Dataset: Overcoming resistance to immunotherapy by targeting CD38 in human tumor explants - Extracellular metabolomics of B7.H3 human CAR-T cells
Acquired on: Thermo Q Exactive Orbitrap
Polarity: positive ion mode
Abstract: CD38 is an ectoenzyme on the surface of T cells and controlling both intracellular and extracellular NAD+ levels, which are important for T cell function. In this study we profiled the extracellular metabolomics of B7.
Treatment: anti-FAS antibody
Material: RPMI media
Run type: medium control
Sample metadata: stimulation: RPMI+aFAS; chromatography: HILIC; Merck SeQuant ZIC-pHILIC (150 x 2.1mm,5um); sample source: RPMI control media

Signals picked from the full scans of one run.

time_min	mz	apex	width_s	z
2.23	169.109	5.4e6	5	-
2.23	193.109	5.3e6	5	-
2.23	175.098	5.0e6	5	-
2.23	163.098	4.9e6	5	-
2.23	145.097	4.8e6	5	-
2.23	170.093	4.7e6	5	-
2.23	155.093	4.7e6	6	-
2.23	149.082	4.5e6	5	-
2.23	194.104	4.2e6	5	-
2.23	181.109	4.1e6	5	-
2.23	220.119	4.1e6	7	-
2.23	166.098	4.1e6	5	-
2.23	168.113	4.0e6	5	-
2.23	167.093	3.9e6	5	-
2.23	126.066	3.8e6	5	-
2.23	202.109	3.7e6	5	-
2.23	152.082	3.4e6	5	-
2.23	139.098	3.4e6	5	-
2.23	379.070	3.2e6	5	-
2.23	178.109	3.2e6	6	-
2.23	206.104	3.2e6	7	-
2.30	184.061	7.1e6	14	1
2.34	195.123	2.5e7	15	1
2.40	114.092	1.9e7	11	1
2.40	515.171	6.9e6	48	1
2.40	267.145	3.3e6	20	1
2.42	178.087	1.3e7	19	1
2.50	167.082	6.7e6	14	1
2.50	127.039	3.6e6	13	1
2.52	181.026	1.1e7	11	1
2.52	104.071	6.2e6	23	1
2.56	172.133	5.3e6	26	1
2.69	151.097	2.0e7	14	1
2.69	168.123	4.8e6	14	1
2.77	194.081	2.5e7	28	1
2.79	124.087	9.6e6	5	1
2.91	288.087	4.4e6	17	1
2.93	158.118	1.3e7	15	1
2.93	118.086	5.6e6	49	-
2.93	100.076	4.2e6	21	1
2.93	155.082	3.4e6	17	1
2.97	85.076	4.8e6	5	-
2.97	123.050	3.2e6	13	-
3.02	90.055	4.7e6	7	-
3.04	123.055	7.4e8	12	1
3.04	243.098	5.6e6	16	1
3.04	124.053	5.0e6	12	1
3.08	190.050	5.2e6	20	1
3.10	167.093	4.8e7	8	1
3.10	425.138	8.3e6	21	1
3.10	123.052	5.1e6	5	-
3.12	246.170	1.2e7	22	1
3.12	90.055	7.0e6	6	1
3.14	97.040	6.6e6	9	1
3.14	263.096	6.5e6	16	1
3.16	355.064	1.3e8	14	1
3.16	140.082	3.5e6	7	-
3.20	120.066	2.2e7	14	1
3.20	192.087	1.3e7	13	1
3.20	160.061	7.3e6	28	1
3.20	144.982	4.4e6	15	1
3.22	357.059	5.3e6	14	-
3.51	112.087	1.5e7	5	-
3.51	137.082	9.2e6	5	-
3.51	140.082	8.9e6	5	-
3.51	98.071	8.1e6	5	-
3.51	167.093	7.3e6	5	-
3.51	124.087	7.1e6	5	1
3.51	151.098	6.2e6	5	-
3.51	73.076	6.0e6	5	-
3.51	154.098	4.9e6	5	-
3.51	122.071	4.8e6	5	-
3.51	110.071	4.6e6	5	-
3.51	136.087	4.5e6	5	-
3.51	101.071	4.2e6	5	-
3.51	179.093	4.2e6	5	-
3.51	123.067	3.7e6	5	-
3.51	163.098	3.5e6	5	-
3.51	193.109	3.4e6	5	-
3.53	185.092	1.4e7	16	1
3.58	121.040	5.3e6	7	-
3.58	377.146	3.9e6	22	-
3.58	139.050	3.3e6	7	-
3.58	242.114	3.2e6	31	1
3.60	113.071	8.9e6	6	-
3.64	134.060	1.0e7	6	-
3.64	200.056	9.5e6	12	1
3.66	121.040	6.4e6	12	-
3.66	139.050	4.0e6	14	1
3.68	170.073	3.8e6	8	-
3.70	199.080	5.0e6	16	1
3.72	170.081	5.7e8	15	1
3.72	152.071	8.3e7	15	-
3.72	232.155	3.2e7	23	1
3.72	134.060	1.3e7	12	1
3.72	196.078	4.6e6	17	1
3.72	274.055	4.5e6	17	-
3.74	347.141	9.6e6	13	1
3.74	124.076	4.1e6	15	1
3.80	153.074	6.9e6	17	1
